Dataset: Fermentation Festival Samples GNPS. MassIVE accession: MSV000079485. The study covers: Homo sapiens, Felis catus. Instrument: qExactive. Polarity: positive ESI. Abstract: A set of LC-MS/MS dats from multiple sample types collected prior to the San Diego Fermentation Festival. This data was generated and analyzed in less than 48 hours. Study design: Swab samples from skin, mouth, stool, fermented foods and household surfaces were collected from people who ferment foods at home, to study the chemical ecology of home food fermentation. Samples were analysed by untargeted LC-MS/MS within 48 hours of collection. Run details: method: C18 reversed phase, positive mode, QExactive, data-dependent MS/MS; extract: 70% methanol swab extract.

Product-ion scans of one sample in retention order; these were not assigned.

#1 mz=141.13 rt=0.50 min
141.127	27
123.117	100
123.081	34
113.096	6
105.070	5

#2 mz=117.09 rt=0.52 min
117.091	92
115.054	100
101.424	12

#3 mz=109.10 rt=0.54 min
109.101	100
107.086	4
107.050	5
104.951	3

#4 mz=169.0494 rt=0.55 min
169.049	77
154.026	6
151.112	3
151.075	4
141.054	100
133.065	3
126.031	19
125.060	3
123.080	6
111.044	5
111.008	6
109.065	4
109.029	29
107.086	7

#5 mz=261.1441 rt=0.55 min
261.147	9
244.117	32
215.059	2
198.112	36
169.086	3
152.107	3
149.023	6
142.050	5
132.102	100
130.050	28

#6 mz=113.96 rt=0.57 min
113.964	100
108.959	2

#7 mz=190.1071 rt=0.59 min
173.081	22
166.981	21
155.070	12
144.102	100
144.065	6
138.985	11
137.060	25
127.075	6
118.086	6
115.970	6
113.964	3
111.044	2
109.065	3

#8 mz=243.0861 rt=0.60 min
225.075	14
215.058	14
207.065	31
195.065	21
193.049	30
181.049	78
180.041	10
179.070	10
165.055	25
155.070	100
140.047	68
137.060	16
133.028	12
123.044	12

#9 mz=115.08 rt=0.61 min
115.123	3
115.095	36
115.076	100
115.054	3
115.040	4
114.972	25

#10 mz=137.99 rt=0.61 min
137.987	72
120.045	4
114.971	100

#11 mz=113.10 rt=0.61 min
113.096	100
102.034	1

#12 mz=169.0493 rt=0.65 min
169.049	80
154.026	6
151.111	3
151.075	3
141.054	100
126.031	19
125.060	3
123.080	6
111.044	5
111.008	6
109.065	4
109.029	30
107.086	7
